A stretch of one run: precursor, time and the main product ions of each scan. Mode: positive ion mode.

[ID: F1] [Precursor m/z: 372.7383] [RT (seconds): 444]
# m/z  Relative
60.0803  10.5
62.9285  10.8
67.0532  13.1
69.0693  13.8
70.0654  7.0
71.0487  7.2
71.0848  20.6
73.0281  9.3
77.0382  7.8
81.0685  11.4
83.0848  9.4
85.1006  9.1
87.0435  6.7
89.0590  29.6
91.0538  10.4
93.0689  7.8
95.0847  13.9
109.1005  7.8
119.0846  100.0
120.0876  9.1
133.0839  7.1
283.2621  8.3
$$$$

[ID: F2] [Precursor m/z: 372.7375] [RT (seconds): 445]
# m/z  Relative
60.0805  7.1
62.9285  12.4
67.0538  13.6
69.0694  12.4
70.0647  7.9
71.0489  8.0
71.0849  21.2
73.0276  8.0
77.0382  8.0
79.0534  6.6
81.0689  11.5
83.0851  10.8
85.1002  7.3
87.0437  8.9
89.0591  33.7
91.0536  7.9
95.0851  13.5
109.1000  8.6
119.0847  100.0
120.0880  10.4
133.0863  8.5
283.2618  9.0
$$$$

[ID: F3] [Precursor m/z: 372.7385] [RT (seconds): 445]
# m/z  Relative
60.0806  7.5
62.9284  12.4
67.0537  12.2
69.0692  12.5
70.0647  7.9
71.0485  8.8
71.0850  17.7
73.0281  9.5
77.0381  7.8
81.0693  12.2
83.0850  8.1
85.1005  9.7
87.0434  8.7
89.0595  31.9
91.0536  9.3
93.0694  7.5
95.0849  13.4
109.0999  7.9
119.0847  100.0
120.0878  10.6
133.0857  7.4
283.2618  8.5
$$$$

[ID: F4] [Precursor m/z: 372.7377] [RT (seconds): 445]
# m/z  Relative
60.0803  7.6
62.9283  9.7
67.0535  12.8
69.0691  13.2
70.0645  8.0
71.0483  7.3
71.0851  17.8
73.0278  7.6
77.0380  9.4
81.0692  12.2
83.0850  10.0
85.1004  9.8
87.0434  8.3
89.0592  34.0
91.0538  10.6
95.0849  11.5
109.1004  9.5
119.0846  100.0
120.0879  10.3
133.0849  8.6
283.2619  9.5
311.2935  7.0
$$$$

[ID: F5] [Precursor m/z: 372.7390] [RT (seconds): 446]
# m/z  Relative
60.0799  6.5
62.9286  11.0
67.0537  12.3
69.0694  12.7
70.0649  7.6
71.0486  9.3
71.0849  19.3
73.0279  7.6
81.0690  11.6
83.0850  11.0
85.1005  8.1
87.0433  8.9
89.0590  34.1
91.0534  10.4
95.0847  16.1
97.1002  7.2
109.0998  9.1
119.0846  100.0
120.0875  10.5
133.0865  7.1
283.2615  8.6
311.2925  7.5
$$$$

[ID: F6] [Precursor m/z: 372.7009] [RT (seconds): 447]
# m/z  Relative
60.0742  6.9
62.9221  13.3
67.0467  13.5
69.0626  11.7
71.0418  14.3
71.0776  19.8
73.0206  8.8
77.0300  8.1
81.0609  13.4
83.0406  9.6
83.0765  11.2
85.0919  9.6
87.0347  10.3
89.0502  38.9
91.0446  9.3
95.0753  12.8
98.9734  17.5
109.0888  9.1
119.0728  100.0
120.0755  11.0
133.0731  8.3
283.2343  9.6
$$$$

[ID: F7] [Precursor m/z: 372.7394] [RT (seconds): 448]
# m/z  Relative
62.9285  12.2
67.0537  15.4
69.0692  17.2
70.0647  8.0
71.0486  15.0
71.0849  20.1
73.0277  11.4
77.0381  10.2
81.0693  17.3
83.0486  12.4
83.0854  8.7
85.1005  9.4
89.0591  33.9
91.0534  11.9
95.0848  17.2
98.9832  23.6
109.1005  10.1
119.0847  100.0
120.0878  10.1
133.0852  10.0
283.2619  10.4
311.2924  7.9
$$$$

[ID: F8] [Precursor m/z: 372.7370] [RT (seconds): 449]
# m/z  Relative
62.9287  18.0
67.0536  21.0
69.0695  18.3
70.0648  9.8
71.0487  11.7
71.0846  25.3
77.0384  13.0
81.0694  17.9
83.0486  8.8
83.0848  11.2
85.1000  10.5
87.0434  12.0
89.0591  42.4
91.0533  14.5
95.0849  20.2
98.9833  14.8
109.1003  10.9
119.0847  100.0
120.0869  8.9
133.0863  9.4
283.2618  10.4
311.2936  9.2
$$$$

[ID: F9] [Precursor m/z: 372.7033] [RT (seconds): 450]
# m/z  Relative
62.9225  23.6
67.0473  24.2
69.0623  24.2
70.0585  12.9
71.0418  15.2
71.0782  35.1
73.0206  17.0
77.0305  15.1
79.0459  13.0
81.0613  24.4
83.0771  17.1
85.0924  20.1
87.0348  15.3
89.0506  66.6
91.0451  15.1
93.0601  14.1
95.0756  26.4
109.0902  12.3
119.0735  100.0
133.0718  12.1
283.2340  17.4
311.2623  13.0
$$$$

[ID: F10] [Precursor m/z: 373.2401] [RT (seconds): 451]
# m/z  Relative
62.9286  29.0
64.9259  12.4
67.0537  32.9
69.0693  35.1
70.0640  14.2
71.0485  14.4
71.0851  34.5
73.0284  20.1
77.0381  15.3
81.0693  30.9
83.0845  18.5
85.1004  18.8
87.0435  16.1
89.0591  70.9
91.0532  19.0
95.0846  28.7
107.0847  13.3
109.1000  17.2
119.0843  100.0
133.0859  19.0
283.2620  22.5
311.2927  17.0
$$$$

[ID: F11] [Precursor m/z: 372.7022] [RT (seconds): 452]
# m/z  Relative
60.0391  13.3
62.9221  31.7
67.0469  30.2
69.0627  36.9
70.0579  21.1
71.0414  18.8
71.0782  44.5
73.0209  23.0
79.0457  21.3
81.0610  31.7
83.0769  21.2
85.0924  21.0
87.0348  22.4
89.0507  100.0
91.0449  18.7
93.0600  16.5
95.0756  30.3
109.0898  20.9
119.0727  67.4
133.0715  19.5
283.2339  33.9
311.2631  17.0
$$$$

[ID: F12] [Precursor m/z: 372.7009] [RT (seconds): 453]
# m/z  Relative
60.0744  15.1
62.9223  30.9
64.9198  16.4
67.0473  31.4
69.0624  35.6
70.0580  26.3
71.0418  18.6
71.0778  39.6
73.0212  25.3
77.0305  22.2
81.0610  33.2
83.0766  27.2
85.0922  23.7
87.0348  18.8
89.0504  100.0
91.0448  25.8
93.0602  20.3
95.0751  33.2
109.0895  24.0
119.0728  61.8
133.0733  16.8
283.2334  29.5
$$$$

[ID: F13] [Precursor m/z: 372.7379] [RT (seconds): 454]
# m/z  Relative
62.9283  38.4
67.0537  30.6
69.0694  42.7
70.0646  22.7
71.0487  20.1
71.0851  47.6
73.0282  25.8
77.0380  19.1
79.0538  22.1
81.0689  31.0
83.0848  29.9
85.1002  18.4
87.0431  20.0
88.0749  17.9
89.0591  100.0
91.0535  22.9
95.0847  41.3
109.1000  24.2
119.0845  31.8
133.0860  22.4
283.2613  34.9
311.2922  17.5
$$$$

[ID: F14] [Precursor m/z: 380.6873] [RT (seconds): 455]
# m/z  Relative
60.0741  18.5
62.9223  31.5
67.0470  33.6
69.0628  34.7
70.0581  25.8
71.0419  24.6
71.0781  56.2
73.0207  26.8
77.0304  28.6
81.0613  36.4
83.0765  28.2
85.0925  25.4
87.0351  27.1
89.0505  100.0
91.0447  20.5
95.0754  35.7
97.0901  17.4
109.0896  26.7
119.0727  24.6
133.0726  21.3
283.2340  29.3
311.2616  17.7
$$$$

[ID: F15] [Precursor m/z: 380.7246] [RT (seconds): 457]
# m/z  Relative
62.9285  32.2
64.9265  16.1
67.0536  36.0
69.0692  32.9
70.0645  19.0
71.0488  16.6
71.0849  43.9
73.0278  18.3
77.0384  20.4
79.0536  23.1
81.0694  32.2
83.0848  27.2
85.1004  20.6
87.0433  22.4
89.0592  100.0
91.0535  20.7
93.0686  23.0
95.0849  31.5
109.1002  28.0
119.0845  20.1
133.0858  24.4
283.2612  26.5
$$$$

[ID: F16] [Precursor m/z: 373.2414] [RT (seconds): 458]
# m/z  Relative
62.9283  57.4
64.9267  23.2
67.0533  54.1
69.0690  41.5
70.0650  34.5
71.0484  31.6
71.0849  67.7
73.0279  24.3
77.0379  22.5
79.0536  19.7
81.0692  42.3
83.0847  33.6
85.0999  27.8
87.0432  25.4
89.0591  100.0
91.0541  23.9
95.0849  48.2
109.1000  30.6
133.0854  33.5
219.1729  26.4
283.2617  39.6
311.2919  24.0
$$$$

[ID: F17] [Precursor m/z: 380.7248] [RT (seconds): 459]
# m/z  Relative
60.0445  18.4
62.9282  36.1
67.0533  34.7
69.0696  41.8
70.0645  20.0
71.0849  44.7
73.0277  26.0
77.0381  21.0
79.0541  18.3
81.0686  34.6
83.0850  25.4
85.1003  26.2
87.0436  25.9
88.0748  22.3
89.0591  100.0
91.0532  19.1
95.0845  35.9
109.1000  24.9
133.0856  30.4
219.1725  19.0
283.2629  31.6
311.2921  19.3
$$$$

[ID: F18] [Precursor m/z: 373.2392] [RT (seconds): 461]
# m/z  Relative
60.0447  21.9
60.0801  16.6
62.9282  33.9
64.9263  17.7
67.0539  37.5
69.0692  38.0
70.0650  25.4
71.0486  23.2
71.0850  52.0
73.0279  18.5
77.0376  21.1
79.0534  16.5
81.0695  43.5
83.0845  25.5
85.1003  25.7
87.0439  22.9
89.0590  100.0
91.0538  24.2
95.0845  39.5
109.1003  20.8
133.0859  22.6
283.2621  35.2
$$$$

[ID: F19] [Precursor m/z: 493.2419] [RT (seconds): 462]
# m/z  Relative
62.9284  26.7
67.0536  34.1
69.0696  33.2
70.0646  24.1
71.0486  30.3
71.0849  46.1
73.0280  18.6
77.0379  19.5
81.0694  31.1
83.0848  27.6
85.1006  20.1
87.0433  27.9
89.0590  100.0
91.0535  18.3
95.0852  38.2
109.1003  17.7
133.0859  19.3
197.0797  22.8
283.2625  20.6
383.1383  44.0
439.2009  98.8
440.2045  27.5
$$$$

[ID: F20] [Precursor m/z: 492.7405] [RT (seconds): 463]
# m/z  Relative
62.9285  30.1
67.0536  36.3
69.0693  36.6
70.0649  22.0
71.0485  27.9
71.0848  39.9
73.0278  18.8
77.0381  20.9
81.0691  34.3
83.0851  19.3
85.1001  25.2
87.0431  19.7
89.0588  88.3
91.0539  23.2
95.0845  28.4
109.1000  22.6
133.0852  20.0
197.0798  23.9
283.2621  27.7
383.1385  49.3
439.2006  100.0
440.2042  29.7
$$$$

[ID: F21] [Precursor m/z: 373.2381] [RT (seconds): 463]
# m/z  Relative
60.0437  17.1
62.9284  40.3
67.0534  39.1
69.0692  40.1
70.0646  23.0
71.0485  31.2
71.0850  53.3
73.0275  16.5
77.0381  19.5
79.0537  20.7
81.0693  32.7
83.0848  29.1
85.1006  21.2
87.0436  22.4
89.0592  100.0
91.0540  24.3
93.0691  16.3
95.0845  31.0
109.1000  28.1
133.0854  20.2
197.0801  20.6
283.2624  27.1
$$$$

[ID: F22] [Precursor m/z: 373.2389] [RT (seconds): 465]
# m/z  Relative
60.0447  17.1
62.9288  37.3
67.0537  33.9
69.0695  35.4
70.0647  24.9
71.0483  26.8
71.0851  47.2
73.0278  22.1
77.0379  20.4
79.0533  17.0
81.0690  41.6
83.0848  27.5
85.1009  28.3
87.0434  20.3
89.0591  100.0
91.0533  25.0
95.0850  29.1
97.1002  15.9
107.0844  16.2
109.0996  21.1
133.0842  19.3
283.2626  33.7
$$$$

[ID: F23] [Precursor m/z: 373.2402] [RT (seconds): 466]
# m/z  Relative
62.9283  38.2
64.9267  19.7
67.0537  37.0
69.0693  38.5
70.0647  24.0
71.0486  25.6
71.0849  50.2
73.0278  19.9
77.0382  22.6
79.0538  24.7
81.0697  42.0
83.0848  29.8
85.1005  24.8
87.0437  25.1
88.0747  19.8
89.0594  100.0
91.0540  23.6
93.0690  17.4
95.0846  35.2
109.1002  21.8
133.0862  24.7
283.2626  34.6
$$$$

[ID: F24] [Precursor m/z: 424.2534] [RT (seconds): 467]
# m/z  Relative
62.9286  43.0
67.0534  37.0
69.0690  38.4
70.0653  24.5
71.0484  24.6
71.0850  62.2
73.0278  26.0
77.0381  29.4
79.0535  20.6
81.0692  40.7
83.0848  30.5
85.1003  24.6
87.0436  26.0
89.0591  100.0
91.0535  23.1
93.0687  18.7
95.0849  38.6
97.1004  22.0
109.1005  25.9
133.0841  17.9
283.2621  33.7
383.1384  50.1
$$$$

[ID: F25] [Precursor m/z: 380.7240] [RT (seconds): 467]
# m/z  Relative
62.9287  36.6
64.9266  14.8
67.0536  36.6
69.0692  37.4
70.0649  25.7
71.0485  22.0
71.0850  42.9
73.0270  15.1
77.0382  23.3
81.0692  30.6
83.0849  23.2
85.1007  25.1
87.0432  19.9
88.0753  18.9
89.0591  100.0
91.0534  20.3
93.0689  14.8
95.0850  34.0
109.1002  22.3
133.0849  17.9
283.2619  31.0
311.2921  16.1
$$$$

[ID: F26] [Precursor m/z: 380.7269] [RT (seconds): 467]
# m/z  Relative
60.0804  20.6
62.9285  36.6
64.9268  19.2
67.0538  32.8
69.0693  37.7
70.0648  29.9
71.0484  21.6
71.0851  50.3
73.0279  28.8
77.0383  19.8
79.0535  20.5
81.0693  35.4
83.0847  28.3
85.1004  18.1
87.0433  23.4
89.0591  100.0
91.0535  18.6
95.0847  31.7
109.1002  24.6
133.0854  17.8
283.2620  26.6
311.2929  15.9
$$$$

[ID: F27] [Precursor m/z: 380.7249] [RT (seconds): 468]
# m/z  Relative
60.0443  19.9
62.9287  43.3
64.9264  16.6
67.0537  38.7
69.0693  41.9
70.0648  24.9
71.0483  21.1
71.0847  43.8
73.0274  20.7
77.0381  17.3
79.0534  18.9
81.0691  33.4
83.0849  26.7
85.1006  23.1
87.0434  19.7
89.0592  100.0
91.0539  14.6
95.0845  28.7
97.0996  15.1
109.1000  20.2
133.0842  21.4
283.2615  28.0
$$$$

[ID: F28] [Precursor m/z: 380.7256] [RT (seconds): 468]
# m/z  Relative
62.9285  46.0
64.9262  22.6
67.0533  34.8
69.0692  43.6
70.0650  21.6
71.0481  24.0
71.0853  45.8
73.0278  18.1
77.0382  24.9
81.0695  40.6
83.0845  23.4
85.1002  24.8
87.0434  24.2
89.0591  100.0
91.0535  16.8
93.0687  15.5
95.0845  35.8
97.0639  15.8
97.1001  16.7
109.1006  22.7
133.0855  22.9
283.2620  33.1
$$$$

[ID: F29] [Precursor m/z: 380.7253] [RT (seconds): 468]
# m/z  Relative
62.9283  40.2
67.0537  35.2
69.0693  35.3
70.0650  18.2
71.0489  20.6
71.0852  43.5
73.0278  19.1
77.0379  20.4
79.0534  19.3
81.0694  32.8
83.0852  23.3
85.1005  23.4
87.0435  22.8
88.0750  16.9
89.0591  100.0
91.0539  23.3
93.0697  20.2
95.0845  30.2
109.1001  22.6
133.0866  19.6
283.2621  25.3
311.2915  16.5
$$$$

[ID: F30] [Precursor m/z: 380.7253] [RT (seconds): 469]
# m/z  Relative
60.0447  19.4
62.9284  40.8
64.9264  16.7
67.0537  36.1
69.0694  32.1
70.0646  20.3
71.0486  22.7
71.0848  56.6
73.0276  19.0
77.0377  23.6
79.0535  19.9
81.0694  39.4
83.0849  31.3
85.1005  27.3
87.0433  26.9
89.0592  100.0
91.0536  20.5
93.0686  23.1
95.0851  36.9
109.0998  27.6
133.0847  29.4
283.2622  34.3
$$$$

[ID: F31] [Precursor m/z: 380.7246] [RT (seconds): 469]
# m/z  Relative
60.0440  20.1
62.9286  37.1
64.9267  18.7
67.0536  32.8
69.0691  37.9
70.0651  23.5
71.0486  22.4
71.0851  59.2
73.0280  16.6
77.0379  16.3
81.0691  43.3
83.0845  20.8
85.1003  24.9
87.0435  19.3
89.0591  100.0
91.0535  19.5
93.0691  16.1
95.0846  38.1
109.1001  23.1
133.0855  26.3
283.2618  29.0
311.2932  18.3
$$$$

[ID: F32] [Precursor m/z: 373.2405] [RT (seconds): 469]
# m/z  Relative
62.9282  42.1
67.0536  37.3
69.0691  40.1
70.0647  24.1
71.0480  24.7
71.0849  48.9
73.0279  21.4
77.0381  20.2
79.0542  20.5
81.0690  28.8
83.0850  24.3
85.1000  27.5
87.0438  24.5
88.0749  25.8
89.0591  100.0
91.0533  26.4
93.0686  19.4
95.0847  39.8
109.1002  28.3
133.0856  20.2
283.2613  34.7
311.2923  19.1
$$$$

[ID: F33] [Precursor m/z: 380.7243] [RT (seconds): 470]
# m/z  Relative
62.9284  43.8
64.9265  24.0
67.0537  42.9
69.0694  42.0
70.0653  29.3
71.0487  27.5
71.0850  51.4
73.0276  20.7
77.0377  21.9
81.0691  41.5
83.0851  22.5
85.1005  21.9
87.0434  26.1
88.0747  21.3
89.0589  100.0
91.0530  20.8
95.0851  36.8
109.1006  29.3
133.0859  30.4
283.2625  33.1
309.2771  18.2
311.2934  19.7
$$$$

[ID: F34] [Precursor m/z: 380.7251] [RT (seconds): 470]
# m/z  Relative
60.0448  19.0
62.9286  48.7
67.0535  36.4
69.0694  41.2
70.0649  18.4
71.0482  27.1
71.0846  63.4
73.0277  18.5
77.0376  21.3
81.0695  47.1
83.0843  30.9
85.1003  25.0
87.0437  25.1
88.0747  17.7
89.0588  100.0
91.0535  23.3
95.0845  41.0
97.1007  17.3
109.1003  25.6
133.0865  20.6
283.2618  33.5
311.2930  18.1
$$$$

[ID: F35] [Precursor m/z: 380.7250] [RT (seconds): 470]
# m/z  Relative
62.9283  39.1
64.9267  20.0
67.0534  34.8
69.0694  42.8
70.0638  23.2
71.0484  27.8
71.0853  44.2
73.0278  17.8
77.0377  20.1
79.0536  22.1
81.0689  35.4
83.0847  25.8
85.1004  22.2
87.0435  23.4
89.0589  100.0
91.0539  22.9
93.0685  17.6
95.0845  37.1
109.1001  20.7
133.0865  23.8
283.2628  31.9
311.2922  19.0
$$$$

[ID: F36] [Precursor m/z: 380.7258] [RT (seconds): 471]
# m/z  Relative
62.9284  37.3
67.0534  33.2
69.0692  37.3
70.0651  25.0
71.0490  21.6
71.0849  52.0
73.0277  22.6
77.0379  19.1
79.0536  18.1
81.0692  35.4
83.0850  24.8
85.1008  29.5
87.0439  18.4
89.0593  100.0
91.0540  19.9
93.0690  15.5
95.0849  35.3
97.1003  15.1
109.1005  19.9
133.0846  19.3
283.2617  23.2
311.2921  16.3
$$$$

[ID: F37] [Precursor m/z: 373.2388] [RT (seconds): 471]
# m/z  Relative
62.9282  47.7
64.9263  15.4
67.0536  35.6
69.0693  36.3
70.0643  23.0
71.0484  21.8
71.0850  53.0
73.0274  22.1
77.0378  18.9
79.0541  15.7
81.0694  31.4
83.0845  23.0
85.1004  21.1
87.0433  27.4
89.0592  100.0
91.0535  21.1
95.0844  25.8
97.1007  16.1
109.1005  16.8
133.0860  23.1
283.2615  31.1
311.2930  18.0
$$$$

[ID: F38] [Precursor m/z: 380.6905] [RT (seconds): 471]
# m/z  Relative
60.0386  15.5
62.9228  36.0
64.9205  19.7
67.0476  37.8
69.0631  29.8
70.0592  23.1
71.0415  18.5
71.0785  51.3
73.0211  22.0
77.0312  18.2
81.0621  32.8
83.0770  24.3
85.0926  22.5
87.0350  25.0
89.0510  100.0
91.0446  21.4
93.0604  17.6
95.0759  35.4
97.0911  17.8
109.0905  21.4
133.0727  19.9
283.2361  30.5
$$$$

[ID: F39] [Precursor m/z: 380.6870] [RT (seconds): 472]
# m/z  Relative
62.9220  39.7
64.9204  16.7
67.0469  37.3
69.0622  28.8
70.0577  17.4
71.0416  19.9
71.0781  47.7
73.0207  18.8
77.0301  19.0
79.0450  17.1
81.0611  34.7
83.0765  23.8
85.0921  23.2
87.0349  23.2
89.0504  100.0
91.0446  23.7
93.0600  16.7
95.0750  32.7
109.0897  20.4
133.0713  19.2
283.2341  24.7
311.2628  19.4
$$$$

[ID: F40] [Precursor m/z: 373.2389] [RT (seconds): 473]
# m/z  Relative
60.0441  18.8
62.9286  39.4
64.9261  21.2
67.0537  32.9
69.0692  40.6
70.0653  28.2
71.0486  22.4
71.0849  54.4
73.0279  20.4
77.0376  20.8
79.0539  23.7
81.0693  30.6
83.0843  28.7
85.1009  25.7
88.0751  17.7
89.0590  100.0
91.0534  23.9
95.0846  47.7
109.0995  25.6
133.0861  21.2
283.2616  36.1
311.2932  18.8
$$$$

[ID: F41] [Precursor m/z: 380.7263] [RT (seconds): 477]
# m/z  Relative
60.0448  19.6
62.9284  48.4
67.0538  41.7
69.0695  40.5
70.0646  28.0
71.0485  24.5
71.0848  59.4
73.0279  22.0
77.0381  26.1
81.0691  36.2
83.0849  26.8
85.1004  23.1
87.0435  22.2
88.0751  19.1
89.0590  100.0
91.0533  23.2
95.0845  32.0
97.1010  18.7
109.1004  21.1
133.0866  19.7
283.2623  28.2
311.2928  22.2
$$$$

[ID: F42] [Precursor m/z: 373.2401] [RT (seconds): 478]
# m/z  Relative
62.9283  41.7
64.9264  16.7
67.0537  31.2
69.0696  37.9
70.0646  22.3
71.0488  17.9
71.0849  52.1
73.0276  17.7
77.0381  23.2
79.0534  21.1
81.0689  28.4
83.0846  24.7
85.1003  26.3
87.0435  19.7
89.0589  100.0
91.0535  21.7
95.0849  34.4
97.1001  19.9
109.1003  23.8
133.0863  18.0
283.2613  29.6
311.2926  17.3
$$$$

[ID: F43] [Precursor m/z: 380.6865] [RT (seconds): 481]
# m/z  Relative
62.9219  39.6
64.9201  22.6
67.0468  38.5
69.0623  32.7
70.0577  27.6
71.0413  22.8
71.0777  51.9
73.0205  18.0
73.0385  36.5
77.0303  25.1
81.0610  34.0
83.0761  28.4
85.0920  20.1
87.0341  22.6
88.0660  18.8
89.0499  100.0
91.0448  24.5
95.0748  37.2
109.0890  20.4
133.0725  24.5
283.2336  22.3
311.2616  20.1
$$$$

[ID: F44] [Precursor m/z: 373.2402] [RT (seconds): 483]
# m/z  Relative
60.0444  38.2
62.9282  56.7
64.9263  20.4
67.0539  37.9
69.0694  46.3
70.0653  23.8
71.0483  24.8
71.0847  49.1
73.0460  28.6
77.0381  25.6
79.0535  21.5
81.0691  39.3
83.0845  33.9
85.1004  30.0
87.0443  27.4
89.0592  100.0
91.0534  25.8
95.0844  41.4
109.1003  24.7
133.0862  19.4
283.2618  29.2
311.2922  24.6
$$$$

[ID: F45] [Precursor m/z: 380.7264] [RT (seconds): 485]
# m/z  Relative
60.0439  74.9
62.9283  45.9
64.9268  21.6
67.0535  51.4
69.0693  47.7
70.0645  26.8
71.0483  24.3
71.0851  43.4
73.0280  21.8
77.0380  20.9
81.0688  38.5
83.0847  27.7
85.1002  25.1
87.0429  19.1
89.0590  100.0
91.0532  27.9
93.0683  19.0
95.0844  48.7
109.0997  29.1
133.0854  22.9
283.2625  31.9
311.2940  30.9
$$$$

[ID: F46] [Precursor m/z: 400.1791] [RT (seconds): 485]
# m/z  Relative
60.0438  66.3
62.9281  37.5
67.0534  32.0
69.0694  40.5
70.0648  19.2
71.0485  26.3
71.0849  52.4
73.0281  25.5
77.0380  18.6
79.0533  18.4
81.0689  34.2
83.0846  25.5
85.1001  22.3
87.0432  19.6
89.0591  100.0
91.0534  20.8
95.0846  30.8
109.0996  27.7
133.0851  18.2
283.2617  29.2
311.2929  18.0
383.1383  64.2
$$$$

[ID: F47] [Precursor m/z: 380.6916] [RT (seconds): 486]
# m/z  Relative
60.0387  58.5
62.9228  42.0
64.9209  21.0
67.0472  35.1
69.0627  32.2
70.0579  22.8
71.0420  22.4
71.0781  47.3
73.0208  23.8
77.0308  26.0
79.0467  17.5
81.0615  39.6
83.0774  30.2
85.0930  19.1
87.0349  26.5
89.0505  100.0
91.0454  25.5
95.0756  40.6
109.0899  28.9
133.0742  25.9
283.2354  30.1
311.2641  24.4
$$$$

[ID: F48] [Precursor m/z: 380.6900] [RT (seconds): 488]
# m/z  Relative
60.0385  33.1
62.9224  49.9
64.9202  23.7
67.0476  34.3
69.0626  36.5
70.0581  24.3
71.0786  54.1
73.0208  23.2
77.0306  25.9
81.0614  33.9
83.0767  17.7
85.0927  17.9
87.0350  26.8
89.0507  100.0
91.0451  24.3
93.0602  17.0
95.0756  31.7
97.0917  16.6
109.0893  19.3
133.0737  18.8
283.2348  23.3
311.2641  29.5
$$$$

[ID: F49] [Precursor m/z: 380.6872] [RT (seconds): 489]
# m/z  Relative
60.0381  41.8
62.9221  64.1
64.9200  24.2
67.0468  49.2
69.0620  38.7
70.0577  33.4
71.0414  27.1
71.0782  50.6
73.0205  22.4
77.0301  29.7
79.0455  21.4
81.0612  39.8
83.0765  31.0
85.0919  24.2
87.0347  30.6
89.0501  100.0
91.0446  32.9
95.0750  46.5
109.0894  28.2
133.0724  25.7
283.2340  30.0
327.0432  21.7
$$$$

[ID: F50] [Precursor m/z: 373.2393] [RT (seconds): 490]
# m/z  Relative
60.0445  21.3
62.9285  49.6
64.9265  15.8
67.0538  36.8
69.0695  42.4
70.0649  33.0
71.0484  21.9
71.0850  49.0
73.0277  19.3
77.0382  25.7
79.0538  18.5
81.0692  36.6
83.0845  32.7
85.1003  21.7
87.0430  19.3
89.0592  100.0
91.0536  23.6
95.0848  39.6
109.0996  26.0
133.0862  20.8
283.2619  23.7
311.2938  23.2
$$$$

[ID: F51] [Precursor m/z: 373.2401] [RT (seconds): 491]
# m/z  Relative
60.0443  28.8
62.9285  49.3
64.9264  28.9
67.0533  43.6
69.0693  42.5
70.0644  31.9
71.0489  29.4
71.0850  56.8
73.0278  25.1
77.0377  22.3
79.0538  22.5
81.0694  37.5
83.0848  26.2
88.0747  23.5
89.0592  100.0
91.0529  23.9
93.0696  23.5
95.0845  40.0
97.1011  22.3
109.1005  23.1
283.2614  24.3
311.2926  23.2
$$$$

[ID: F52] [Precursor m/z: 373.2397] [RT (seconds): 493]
# m/z  Relative
60.0445  20.7
62.9283  59.5
64.9268  20.9
67.0537  43.0
69.0694  41.3
70.0645  23.2
71.0483  30.9
71.0849  50.1
73.0279  20.7
77.0378  27.4
79.0534  25.8
81.0692  37.2
83.0844  25.6
85.1003  25.4
87.0434  21.3
89.0590  100.0
91.0534  20.7
93.0697  25.0
95.0844  40.9
133.0845  21.4
283.2616  24.9
311.2926  24.6
$$$$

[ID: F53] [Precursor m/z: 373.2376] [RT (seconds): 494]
# m/z  Relative
62.9281  46.0
64.9268  25.3
67.0535  27.9
69.0693  36.5
70.0645  25.0
71.0489  23.8
71.0850  45.9
73.0280  21.9
77.0378  19.0
79.0532  16.6
81.0695  43.8
83.0848  27.8
85.1002  21.5
87.0433  22.2
89.0589  100.0
91.0535  18.3
93.0683  18.8
95.0844  39.8
109.0998  22.5
133.0849  22.6
283.2619  22.7
311.2920  21.7
$$$$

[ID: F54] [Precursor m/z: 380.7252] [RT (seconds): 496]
# m/z  Relative
62.9281  36.6
67.0537  30.3
69.0690  44.6
70.0647  22.0
71.0483  22.1
71.0850  50.0
73.0283  18.2
77.0378  25.5
79.0532  18.4
81.0694  32.5
83.0849  20.3
85.1002  22.7
87.0435  22.7
89.0591  100.0
91.0537  20.7
93.0687  21.7
95.0846  35.3
105.0690  19.9
109.1007  23.8
133.0858  21.7
283.2622  25.0
311.2934  20.3
$$$$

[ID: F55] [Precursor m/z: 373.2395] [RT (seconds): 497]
# m/z  Relative
62.9282  48.5
67.0537  41.9
69.0692  36.9
70.0645  23.3
71.0487  26.0
71.0849  64.1
73.0273  24.8
77.0381  24.5
79.0541  24.2
81.0691  47.6
83.0844  35.9
85.1011  22.4
87.0437  21.4
89.0588  100.0
91.0537  24.2
93.0686  23.8
95.0847  43.0
105.0689  34.3
109.0999  28.2
133.0861  21.4
283.2620  27.1
311.2929  24.8
$$$$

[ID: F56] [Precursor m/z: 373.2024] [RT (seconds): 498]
# m/z  Relative
62.9221  45.8
64.9204  21.4
67.0468  40.2
69.0622  33.4
70.0583  20.6
71.0414  19.5
71.0779  49.5
73.0205  22.7
77.0301  23.4
81.0612  30.6
83.0768  24.8
85.0922  26.4
87.0347  22.3
89.0499  100.0
91.0449  19.7
93.0595  21.7
95.0750  44.7
105.0584  30.6
109.0889  21.4
133.0714  19.1
283.2336  22.1
311.2615  22.9
$$$$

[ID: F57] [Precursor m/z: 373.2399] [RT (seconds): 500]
# m/z  Relative
60.0445  23.1
62.9286  43.0
64.9263  23.2
67.0536  48.2
69.0693  47.9
70.0647  34.1
71.0484  21.8
71.0846  51.9
73.0279  26.0
77.0377  29.6
81.0691  39.2
83.0845  29.8
85.1008  28.0
87.0433  30.4
89.0589  100.0
91.0538  21.3
95.0844  31.2
105.0692  25.5
109.1003  22.8
133.0857  24.2
283.2629  28.4
311.2939  28.1
$$$$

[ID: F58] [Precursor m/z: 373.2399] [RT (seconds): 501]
# m/z  Relative
62.9283  41.6
67.0536  36.9
69.0691  44.3
70.0646  23.0
71.0479  22.3
71.0850  47.1
73.0279  30.0
77.0377  25.2
79.0536  18.6
81.0695  40.4
83.0849  31.9
85.1006  22.5
87.0434  22.1
89.0591  100.0
91.0537  24.3
93.0694  20.5
95.0845  42.0
105.0691  38.4
109.1002  25.4
133.0859  21.3
283.2619  25.6
311.2936  19.3
$$$$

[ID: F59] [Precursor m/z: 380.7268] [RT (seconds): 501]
# m/z  Relative
62.9283  43.9
67.0535  40.4
69.0693  31.8
70.0646  27.6
71.0483  21.6
71.0850  44.8
77.0379  29.8
79.0539  17.6
81.0688  40.6
83.0845  32.6
85.1005  21.4
87.0438  27.4
89.0591  100.0
91.0537  23.1
93.0690  18.6
95.0848  32.9
97.1003  20.1
105.0690  25.9
109.0999  31.1
133.0843  18.6
283.2625  32.3
311.2931  22.2
$$$$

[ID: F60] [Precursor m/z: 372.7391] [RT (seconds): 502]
# m/z  Relative
62.9284  54.7
64.9270  24.7
67.0536  40.9
69.0693  50.5
70.0643  24.7
71.0486  26.7
71.0853  55.1
73.0272  25.9
77.0375  25.4
79.0534  26.8
81.0692  46.8
83.0852  24.0
85.1005  24.8
87.0432  28.9
89.0588  100.0
91.0535  28.7
95.0846  41.7
105.0687  28.7
109.1005  26.2
133.0864  22.4
283.2618  34.6
311.2939  25.1
$$$$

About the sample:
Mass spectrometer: 6540 Q-TOF LC/MS
Preparation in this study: Purified toxin standards analysed by reverse-phase LC-MS/MS on an Agilent 6540 Q-TOF.
Sample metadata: run type: standard
Title: MetaboLights MTBLS599 - GNPS Marine toxins spectral database for dereplication purpose
